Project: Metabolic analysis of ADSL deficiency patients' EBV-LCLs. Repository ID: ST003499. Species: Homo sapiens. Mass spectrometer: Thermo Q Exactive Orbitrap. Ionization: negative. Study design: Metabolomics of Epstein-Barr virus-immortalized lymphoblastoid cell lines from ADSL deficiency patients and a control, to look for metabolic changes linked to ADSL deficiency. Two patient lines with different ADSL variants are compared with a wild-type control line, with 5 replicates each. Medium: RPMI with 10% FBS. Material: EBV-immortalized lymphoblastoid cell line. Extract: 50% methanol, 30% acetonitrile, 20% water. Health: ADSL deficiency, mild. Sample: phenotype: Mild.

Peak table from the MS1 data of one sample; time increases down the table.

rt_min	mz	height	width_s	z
6.69	539.844	4.9e4	11	-
6.69	183.066	4.9e4	18	-
6.71	146.046	2.2e5	34	-
6.71	329.153	1.2e5	25	-
6.71	99.926	1.1e5	38	-
6.71	384.719	1.0e5	34	-
6.71	238.049	9.9e4	31	-
6.71	419.934	6.8e4	14	-
6.73	96.967	2.0e5	19	-
6.73	135.025	1.2e5	11	-
6.73	328.169	7.6e4	26	-
6.73	131.957	5.8e4	18	-
6.73	233.103	5.5e4	14	-
6.73	150.033	5.3e4	11	-
6.73	228.065	5.2e4	24	-
6.73	109.030	4.8e4	14	-
6.75	307.167	1.1e5	13	-
6.75	226.109	9.2e4	16	-
6.77	272.795	1.2e5	43	-
6.77	239.004	1.2e5	26	-
6.77	386.716	1.1e5	29	-
6.77	444.674	7.9e4	29	-
6.77	316.981	7.5e4	23	-
6.77	504.631	7.0e4	26	-
6.77	560.592	7.0e4	26	-
6.77	229.049	5.3e4	10	-
6.77	112.052	4.9e4	8	-
6.79	73.030	3.7e5	18	-
6.79	212.929	2.9e5	15	-
6.79	233.924	1.6e5	15	-
6.79	270.899	1.3e5	19	-
6.79	120.949	6.9e4	39	-
6.79	335.902	4.8e4	11	-
6.81	96.922	5.7e5	13	-
6.81	287.912	3.8e5	15	1
6.81	364.890	3.7e5	11	1
6.81	268.902	2.2e5	31	-
6.81	119.947	9.2e4	14	-
6.81	290.906	9.1e4	11	-
6.81	330.754	8.2e4	25	-
6.84	304.016	1.6e5	47	-
6.84	328.757	1.5e5	35	-
6.84	96.978	1.5e5	6	-
6.84	212.839	1.2e5	45	-
6.84	306.013	1.1e5	39	-
6.84	292.892	9.1e4	9	-
6.84	502.633	8.3e4	25	-
6.84	208.083	7.8e4	26	-
6.84	174.955	7.1e4	11	-
6.84	446.672	6.9e4	14	-
6.84	306.077	6.5e4	24	-
6.84	500.637	6.4e4	16	-
6.84	154.928	5.4e4	23	-
6.84	254.939	5.2e4	21	-
6.86	132.946	2.1e5	24	-
6.86	96.960	2.1e5	5	-
6.86	208.845	1.7e5	39	-
6.86	336.899	1.7e5	10	-
6.86	310.903	1.4e5	20	-
6.86	388.713	9.7e4	20	-
6.86	234.922	8.4e4	18	-
6.86	311.912	8.3e4	24	-
6.86	134.943	8.2e4	19	-
6.86	346.879	7.9e4	13	-
6.86	442.867	7.9e4	9	-
6.86	127.015	7.6e4	24	-
6.86	234.931	5.8e4	11	-
6.86	271.228	5.2e4	38	-
6.88	174.947	3.2e5	21	-
6.88	312.909	3.0e5	28	1
6.88	98.974	2.4e5	13	-
6.88	205.075	1.9e5	24	-
6.88	128.892	1.8e5	21	-
6.88	96.965	1.0e5	9	-
6.88	318.061	6.6e4	10	-
6.88	108.938	6.3e4	24	-
6.88	423.928	6.0e4	29	-
6.90	150.887	3.7e5	36	-
6.90	330.919	3.4e5	25	1
6.90	252.942	1.3e5	24	-
6.90	132.886	9.5e4	20	-
6.90	329.923	9.5e4	23	-
6.90	276.932	9.2e4	23	-
6.90	98.957	5.1e4	16	-
6.92	125.900	6.5e4	20	-
6.94	96.973	2.3e5	19	-
6.94	126.904	7.8e4	15	-
6.94	89.970	6.2e4	16	-
6.94	128.901	5.8e4	26	-
6.94	118.051	5.3e4	18	-
6.96	112.986	6.8e5	20	-
6.96	130.889	1.9e5	21	-
6.96	144.870	1.2e5	24	-
6.96	100.971	1.1e5	35	-
6.96	258.921	9.5e4	20	-
6.98	248.054	6.2e5	40	1
6.98	198.954	1.7e5	23	-
6.98	154.881	1.6e5	39	-
6.98	108.902	1.3e5	28	-
6.98	80.975	1.3e5	33	-
6.98	366.977	1.2e5	34	-
6.98	346.891	6.9e4	15	-
6.98	271.147	5.9e4	15	-
6.98	156.078	5.5e4	9	-
7.00	102.056	3.7e5	10	-
7.00	160.842	2.4e5	8	-
7.00	162.839	2.3e5	5	-
7.00	197.808	2.1e5	6	-
7.00	196.065	2.0e5	35	-
7.00	195.811	1.8e5	6	-
7.00	96.980	1.7e5	15	-
7.00	96.964	1.1e5	11	-
7.00	197.973	7.3e4	16	-
7.00	78.959	6.1e4	23	-
7.00	144.970	6.1e4	15	-
7.02	117.019	6.9e5	19	1
7.02	178.054	9.8e4	42	-
7.02	74.940	5.1e4	9	-
7.02	123.949	4.8e4	14	-
7.05	87.009	4.8e5	92	-
7.05	140.976	2.2e5	16	-
7.05	72.943	2.1e5	18	-
7.05	142.973	1.9e5	18	-
7.05	70.946	1.7e5	19	-
7.05	195.976	1.7e5	15	-
7.05	247.061	1.6e5	39	-
7.05	193.979	1.2e5	16	-
7.05	200.932	8.1e4	14	-
7.05	301.983	7.0e4	15	-
7.05	303.980	6.2e4	6	-
7.07	197.093	6.8e5	25	1
7.07	116.035	2.3e5	38	-
7.07	87.973	1.2e5	16	-
7.07	152.117	6.1e4	35	-
7.09	88.004	2.1e5	26	-
7.09	146.867	1.2e5	20	-
7.09	105.019	7.6e4	28	-
7.11	131.035	2.4e5	45	-
7.11	99.970	1.6e5	43	-
7.11	187.098	1.4e5	70	-
7.11	137.024	9.9e4	83	-
7.11	110.899	7.8e4	31	-
7.11	196.075	7.4e4	16	-
7.11	266.983	6.7e4	13	-
7.11	207.072	6.3e4	23	-
7.11	277.145	6.1e4	25	-
7.13	152.884	3.6e5	44	-
7.13	102.056	3.6e5	5	-
7.13	406.903	2.1e5	23	-
7.13	102.020	2.1e5	25	-
7.13	158.082	1.6e5	43	-
7.13	421.931	7.9e4	49	-
7.13	112.999	7.4e4	36	-
7.15	111.020	5.7e5	8	-
7.15	142.051	4.5e5	39	-
7.15	158.040	3.6e5	6	-
7.15	212.929	2.4e5	8	-
7.15	210.842	2.3e5	45	-
7.15	119.035	1.8e5	39	-
7.15	366.886	1.4e5	10	-
7.15	192.067	8.0e4	20	-
7.15	562.589	5.9e4	8	-
7.17	129.056	6.1e5	204	1
7.17	211.931	3.8e5	8	1
7.17	245.043	2.9e5	9	-
7.17	141.067	2.9e5	43	-
7.17	198.023	1.4e5	34	-
7.17	173.082	1.4e5	36	-
7.17	241.218	1.1e5	73	-
7.17	247.041	1.1e5	9	-
7.17	144.067	1.1e5	112	-
7.17	324.763	9.5e4	6	-
7.17	132.030	7.7e4	10	-
7.17	153.031	6.6e4	14	-
7.17	139.015	6.1e4	5	-
7.17	160.062	6.0e4	23	-
7.17	283.030	5.4e4	5	-
7.17	284.775	5.3e4	10	-
7.19	115.040	5.9e5	58	-
7.19	132.954	3.7e5	9	-
7.19	162.041	2.9e5	8	-
7.19	417.180	2.4e5	6	-
7.19	256.060	1.9e5	14	-
7.19	240.065	1.8e5	10	-
7.19	125.900	1.1e5	16	-
7.19	269.212	8.8e4	34	-
7.19	419.177	8.3e4	8	-
7.19	261.055	7.3e4	9	-
7.19	223.109	7.2e4	13	-
7.19	131.957	7.0e4	6	-
7.19	258.056	7.0e4	8	-
7.19	144.030	6.9e4	23	-
7.19	146.082	6.7e4	9	-
7.19	177.044	6.5e4	5	-
7.19	120.949	5.5e4	10	-
7.19	238.049	5.4e4	9	-
7.19	201.113	5.0e4	59	-
7.19	386.182	5.0e4	8	-
7.21	103.999	5.8e5	124	-
7.21	138.860	2.5e5	62	-
